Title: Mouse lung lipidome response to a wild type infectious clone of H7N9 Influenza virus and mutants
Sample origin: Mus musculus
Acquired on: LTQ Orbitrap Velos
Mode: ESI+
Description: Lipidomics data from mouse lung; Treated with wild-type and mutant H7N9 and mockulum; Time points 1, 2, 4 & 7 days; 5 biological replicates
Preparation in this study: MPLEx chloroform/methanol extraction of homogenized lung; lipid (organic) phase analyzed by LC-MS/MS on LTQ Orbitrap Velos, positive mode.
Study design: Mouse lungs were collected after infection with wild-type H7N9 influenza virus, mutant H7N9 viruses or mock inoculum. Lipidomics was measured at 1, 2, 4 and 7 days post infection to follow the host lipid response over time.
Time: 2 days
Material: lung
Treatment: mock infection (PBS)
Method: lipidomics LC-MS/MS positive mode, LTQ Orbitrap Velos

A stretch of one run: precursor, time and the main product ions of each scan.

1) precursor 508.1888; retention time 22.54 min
strong (>30%): 445.1736 463.0858
medium (5-30%): 223.0404 297.0327 307.2189 367.3400 371.1339 448.2879 489.4605 490.3860

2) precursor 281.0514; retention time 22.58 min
strong (>30%): 263.2198
medium (5-30%): 104.9404 163.1743 165.1745 191.1700 223.0965 235.2361 239.1599 245.2576 264.1465

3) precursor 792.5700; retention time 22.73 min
strong (>30%): 607.5734
medium (5-30%): 605.6587 606.6118 651.6525 774.5988
weak (<5%): 775.5741

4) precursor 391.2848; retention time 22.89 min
strong (>30%): 113.0464 148.9576 279.0999
medium (5-30%): 166.9670 195.0222 261.0270 373.2571
weak (<5%): 132.9797 285.2594

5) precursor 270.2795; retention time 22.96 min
strong (>30%): 158.0882 252.2519 253.2554
medium (5-30%): 195.1255 211.1710 216.1479 225.1447 234.2386 235.1272 238.1772

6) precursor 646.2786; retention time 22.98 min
strong (>30%): 602.4689
medium (5-30%): 226.0027 305.9870 506.4008 628.3464 629.3991
weak (<5%): 505.5078 601.2822 603.5930

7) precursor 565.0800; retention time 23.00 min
strong (>30%): 371.0796 547.4559
medium (5-30%): 283.1022 433.2222 502.1478 505.5004 509.2755 519.7053 529.4001 546.5786

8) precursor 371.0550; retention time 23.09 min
strong (>30%): 259.0894 328.9458 352.9757 355.0362
medium (5-30%): 128.9590 147.0694 194.9579 241.0790 295.0008 310.9004

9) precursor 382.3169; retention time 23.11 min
strong (>30%): 103.0709 175.0588 364.3429
medium (5-30%): 337.2495 347.2562 365.2896
weak (<5%): 346.2531

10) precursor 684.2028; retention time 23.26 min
strong (>30%): 149.0452 221.0848 225.0435 285.0105 341.0184 359.0297
medium (5-30%): 239.0951 299.0626 355.0709 400.9857

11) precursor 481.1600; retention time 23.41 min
strong (>30%): 211.0190 229.0297 274.9906
medium (5-30%): 99.0266 113.0001 128.9773 159.0208 181.0086 215.0834
weak (<5%): 117.0373

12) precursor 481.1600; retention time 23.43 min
strong (>30%): 228.9978 274.9982 425.1147
medium (5-30%): 210.9760 309.1335 369.2496 436.4740 463.3377
weak (<5%): 387.1843 418.3979

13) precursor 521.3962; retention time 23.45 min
strong (>30%): 503.2971 504.3781
medium (5-30%): 183.8713 339.1185 458.1380 461.2494 463.2925 475.5178 476.3329 512.2243

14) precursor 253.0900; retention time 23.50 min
strong (>30%): 194.9570 210.9598 235.1083
medium (5-30%): 165.1393 168.9929 193.0649 197.1185 207.2006 217.1172 236.0642

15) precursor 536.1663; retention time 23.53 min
strong (>30%): 149.0451 281.0516 299.0623 415.0372
medium (5-30%): 167.0557 221.0843 223.0637 341.0182 344.9767 359.0291

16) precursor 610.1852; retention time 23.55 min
strong (>30%): 149.0451 221.0846 281.0516 285.0101 299.0623 355.0703
medium (5-30%): 239.0951 344.9765 400.9855 418.9971

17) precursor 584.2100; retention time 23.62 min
strong (>30%): 371.0874 373.0572
medium (5-30%): 372.0832 521.1270
weak (<5%): 223.0068 357.1087 373.6896

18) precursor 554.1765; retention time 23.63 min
strong (>30%): 371.0555 536.5769 537.3930
medium (5-30%): 449.2079 491.4432 496.3635 509.2661 519.2579 535.4255 538.5132

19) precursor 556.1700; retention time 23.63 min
strong (>30%): 370.9783 373.1685 475.4273 493.2844 511.4242 537.4679 538.4869 539.4592
medium (5-30%): 498.3712 510.5315

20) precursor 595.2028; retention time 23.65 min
strong (>30%): 549.4397 577.4973 579.1045
medium (5-30%): 373.0487 445.0661 446.0700 447.1215 521.2613 550.3364 576.7012

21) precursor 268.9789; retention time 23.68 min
strong (>30%): 268.9814
medium (5-30%): 251.1998
weak (<5%): 112.8901 207.0290 250.9597 250.9952 252.9627

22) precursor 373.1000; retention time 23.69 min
strong (>30%): 287.0073 357.0684
medium (5-30%): 268.9970 285.0103 286.0101 301.0607 341.0373
weak (<5%): 266.9978 270.9770 283.2639

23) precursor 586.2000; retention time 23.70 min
strong (>30%): 373.1204 374.0901 375.0931
medium (5-30%): 359.0482 371.1078 372.0958 523.1625
weak (<5%): 223.0415 225.0923 357.1736

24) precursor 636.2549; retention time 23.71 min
strong (>30%): 371.1255 591.4471 618.4940
medium (5-30%): 184.0491 353.1608 355.0862 519.1671 536.7943 578.6573 617.3983

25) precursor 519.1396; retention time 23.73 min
strong (>30%): 149.0451 281.0516 299.0623 344.9767
medium (5-30%): 167.0554 221.0846 223.0635 341.0193 359.0291 415.0376

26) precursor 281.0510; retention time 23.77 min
strong (>30%): 263.2536
medium (5-30%): 125.0933 207.2376 218.7930 221.1685 237.1972 245.2186 246.2566 262.2851 264.3098

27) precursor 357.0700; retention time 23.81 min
strong (>30%): 287.0073 357.0683
medium (5-30%): 268.9964 285.0102 286.0104
weak (<5%): 266.9988 267.9995 270.9753 341.0365

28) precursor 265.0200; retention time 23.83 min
strong (>30%): 247.2549
medium (5-30%): 95.0922 121.0575 135.0500 149.1091 169.1510 191.1610 207.1977 229.1703 248.1118

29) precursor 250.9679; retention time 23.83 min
strong (>30%): 175.0148 209.1564 233.2283
medium (5-30%): 117.0544 141.1419 167.0346 205.0938 214.2215 215.1687 232.2005

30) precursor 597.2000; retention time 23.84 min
strong (>30%): 367.2358 371.1752 372.1307 375.0075 541.2497 552.5601 578.7985 579.4243 581.0737 582.1227
